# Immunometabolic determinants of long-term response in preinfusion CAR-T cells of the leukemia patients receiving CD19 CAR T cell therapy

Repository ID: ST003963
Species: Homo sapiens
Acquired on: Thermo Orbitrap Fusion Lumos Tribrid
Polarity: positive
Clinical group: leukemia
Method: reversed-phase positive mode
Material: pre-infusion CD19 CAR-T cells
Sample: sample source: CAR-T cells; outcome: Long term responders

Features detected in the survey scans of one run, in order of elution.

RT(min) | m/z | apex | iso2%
8.24 | 332.331 | 7.0e5 | -
8.25 | 633.139 | 5.7e5 | -
8.25 | 355.266 | 2.4e5 | -
8.25 | 852.401 | 2.4e5 | -
8.26 | 227.201 | 8.8e5 | -
8.26 | 191.180 | 2.1e5 | -
8.27 | 251.128 | 6.8e5 | -
8.29 | 460.270 | 8.3e5 | -
8.29 | 281.138 | 5.0e5 | -
8.29 | 473.265 | 4.2e5 | -
8.29 | 135.080 | 4.1e5 | -
8.29 | 488.301 | 3.9e5 | -
8.29 | 195.102 | 2.7e5 | -
8.29 | 295.118 | 2.0e5 | -
8.30 | 119.085 | 1.5e6 | -
8.30 | 113.964 | 9.5e5 | -
8.30 | 851.398 | 3.7e5 | -
8.30 | 397.201 | 2.2e5 | -
8.30 | 124.052 | 9.8e5 | -
8.30 | 432.259 | 7.5e5 | -
8.30 | 790.560 | 2.3e5 | -
8.31 | 295.227 | 9.9e5 | -
8.31 | 288.253 | 4.0e5 | -
8.31 | 149.060 | 2.7e5 | -
8.31 | 186.185 | 1.8e5 | -
8.32 | 139.988 | 1.3e6 | -
8.32 | 111.020 | 1.2e6 | -
8.32 | 378.212 | 9.7e5 | -
8.32 | 112.018 | 5.5e5 | -
8.32 | 335.220 | 4.6e5 | -
8.32 | 115.964 | 2.2e5 | -
8.32 | 337.105 | 1.8e5 | -
8.33 | 178.283 | 3.6e5 | -
8.33 | 100.510 | 3.2e5 | -
8.33 | 165.983 | 2.4e5 | -
8.34 | 627.535 | 4.6e5 | -
8.35 | 426.358 | 1.2e6 | -
8.36 | 181.159 | 2.6e5 | -
8.36 | 362.217 | 1.8e5 | -
8.37 | 605.550 | 3.3e5 | -
8.39 | 392.255 | 8.2e5 | -
8.40 | 124.052 | 8.7e5 | -
8.41 | 342.337 | 1.9e5 | -
8.41 | 141.959 | 6.7e5 | -
8.41 | 326.378 | 3.2e5 | -
8.41 | 223.988 | 3.1e5 | -
8.41 | 613.640 | 2.3e5 | -
8.41 | 195.993 | 2.0e5 | -
8.42 | 367.246 | 3.1e5 | -
8.42 | 354.285 | 1.9e5 | -
8.43 | 122.096 | 1.4e6 | -
8.43 | 327.253 | 2.5e5 | -
8.44 | 139.988 | 1.3e6 | -
8.44 | 494.812 | 8.1e5 | -
8.44 | 358.368 | 5.3e5 | -
8.44 | 178.285 | 5.1e5 | -
8.44 | 303.884 | 2.2e5 | -
8.44 | 169.977 | 2.1e5 | -
8.44 | 306.894 | 1.8e5 | -
8.44 | 304.894 | 1.7e5 | -
8.45 | 226.952 | 1.8e5 | -
8.46 | 430.389 | 1.3e6 | 5
8.47 | 123.055 | 7.5e5 | -
8.47 | 453.168 | 4.5e5 | -
8.47 | 368.352 | 3.5e5 | -
8.47 | 432.238 | 3.2e5 | -
8.47 | 460.270 | 2.3e5 | -
8.49 | 116.053 | 1.5e6 | -
8.49 | 200.201 | 1.1e6 | -
8.49 | 178.283 | 4.2e5 | -
8.50 | 477.180 | 2.4e5 | -
8.50 | 124.087 | 1.3e6 | -
8.50 | 110.071 | 3.4e5 | -
8.50 | 293.175 | 3.3e5 | -
8.50 | 140.082 | 2.7e5 | -
8.50 | 126.103 | 2.7e5 | -
8.50 | 111.092 | 2.5e5 | -
8.52 | 355.230 | 2.4e5 | -
8.53 | 122.096 | 1.6e6 | -
8.53 | 118.086 | 1.4e6 | -
8.54 | 526.293 | 7.6e5 | -
8.54 | 123.055 | 7.5e5 | -
8.54 | 219.195 | 2.7e5 | -
8.55 | 126.102 | 2.7e5 | -
8.56 | 124.087 | 1.1e6 | -
8.56 | 604.539 | 1.8e5 | -
8.57 | 369.183 | 1.1e6 | -
8.57 | 360.363 | 6.1e5 | -
8.58 | 122.096 | 1.5e6 | -
8.58 | 325.201 | 5.6e5 | -
8.58 | 386.209 | 1.8e5 | -
8.58 | 614.643 | 9.2e5 | -
8.58 | 430.389 | 4.8e5 | -
8.58 | 612.628 | 4.1e5 | -
8.58 | 629.550 | 3.3e5 | -
8.58 | 493.335 | 3.3e5 | -
8.58 | 353.251 | 3.1e5 | -
8.58 | 603.535 | 3.0e5 | -
8.58 | 830.685 | 2.5e5 | -
8.58 | 628.539 | 2.4e5 | -
8.58 | 602.448 | 2.1e5 | -
8.59 | 178.286 | 5.1e5 | -
8.59 | 361.274 | 4.0e5 | -
8.61 | 428.374 | 1.0e6 | -
8.61 | 123.055 | 7.3e5 | -
8.63 | 111.020 | 8.7e5 | -
8.63 | 470.369 | 1.7e5 | -
8.64 | 140.068 | 1.9e5 | -
8.65 | 327.078 | 5.3e5 | -
8.65 | 426.343 | 1.9e5 | -
8.65 | 546.354 | 1.8e5 | -
8.66 | 140.082 | 5.3e5 | -
8.66 | 178.283 | 3.8e5 | -
8.66 | 110.071 | 3.4e5 | -
8.66 | 429.248 | 2.8e5 | -
8.67 | 122.096 | 1.5e6 | -
8.67 | 446.275 | 2.7e5 | -
8.67 | 454.389 | 2.4e5 | -
8.67 | 111.020 | 8.9e5 | -
8.69 | 111.092 | 3.9e5 | -
8.69 | 126.102 | 3.9e5 | -
8.69 | 128.118 | 2.8e5 | -
8.69 | 153.113 | 2.6e5 | -
8.70 | 528.309 | 7.1e5 | -
8.70 | 387.290 | 2.1e5 | -
8.71 | 297.243 | 9.2e5 | -
8.71 | 279.232 | 7.0e5 | -
8.71 | 335.220 | 2.6e5 | -
8.73 | 139.988 | 9.4e5 | -
8.73 | 544.340 | 7.7e5 | -
8.73 | 126.103 | 4.4e5 | -
8.73 | 311.222 | 4.0e5 | -
8.73 | 559.393 | 2.3e5 | -
8.73 | 581.406 | 1.8e5 | -
8.75 | 122.096 | 1.5e6 | -
8.75 | 537.380 | 2.6e5 | -
8.76 | 178.283 | 5.5e5 | -
8.76 | 243.202 | 2.2e5 | -
8.76 | 200.201 | 4.0e5 | -
8.76 | 515.367 | 2.6e5 | -
8.76 | 748.528 | 2.2e5 | -
8.77 | 282.279 | 4.4e5 | -
8.77 | 399.193 | 4.2e5 | -
8.77 | 364.366 | 3.2e5 | -
8.77 | 493.354 | 3.0e5 | -
8.77 | 520.340 | 2.1e5 | -
8.77 | 286.238 | 1.7e5 | -
8.78 | 124.052 | 7.9e5 | -
8.78 | 251.201 | 2.7e5 | -
8.78 | 269.211 | 2.2e5 | -
8.79 | 554.288 | 3.6e5 | -
8.80 | 116.053 | 1.4e6 | -
8.80 | 267.172 | 7.2e5 | -
8.80 | 471.340 | 2.6e5 | -
8.80 | 271.227 | 2.1e5 | -
8.81 | 243.205 | 3.1e5 | -
8.81 | 241.184 | 2.5e5 | -
8.81 | 449.327 | 2.5e5 | -
8.82 | 235.169 | 7.5e5 | -
8.82 | 525.180 | 3.1e5 | -
8.83 | 139.988 | 8.8e5 | -
8.83 | 367.246 | 2.5e5 | -
8.84 | 204.138 | 1.2e6 | -
8.84 | 327.253 | 2.1e5 | -
8.84 | 249.185 | 1.8e5 | -
8.84 | 223.188 | 1.7e5 | -
8.84 | 792.563 | 2.3e5 | -
8.86 | 748.529 | 2.1e5 | -
8.87 | 530.288 | 6.8e5 | -
8.88 | 335.220 | 2.0e5 | -
8.90 | 704.520 | 3.4e5 | -
8.91 | 397.293 | 1.7e5 | -
8.92 | 111.020 | 9.5e5 | -
8.92 | 178.285 | 6.3e5 | -
8.92 | 528.309 | 1.9e5 | -
8.93 | 768.553 | 6.5e5 | -
8.93 | 812.672 | 4.1e5 | -
8.93 | 298.274 | 4.0e5 | -
8.93 | 660.490 | 2.6e5 | -
8.93 | 522.356 | 1.8e5 | -
8.93 | 750.543 | 1.8e5 | -
8.94 | 163.075 | 3.3e5 | -
8.94 | 520.340 | 3.2e5 | -
8.94 | 355.225 | 1.8e5 | -
8.94 | 394.329 | 2.4e5 | -
8.94 | 282.279 | 2.3e5 | -
8.94 | 616.463 | 2.2e5 | -
8.95 | 118.086 | 1.5e6 | -
8.95 | 139.988 | 1.2e6 | -
8.95 | 111.020 | 9.9e5 | -
8.95 | 429.089 | 3.6e5 | -
8.95 | 214.216 | 2.8e5 | -
8.96 | 572.437 | 2.7e5 | -
8.98 | 556.304 | 3.5e5 | -
8.99 | 277.180 | 3.3e5 | -
8.99 | 528.411 | 2.9e5 | -
8.99 | 262.144 | 2.4e5 | -
9.01 | 484.385 | 2.9e5 | -
9.02 | 472.340 | 9.3e5 | -
9.02 | 299.162 | 6.9e5 | -
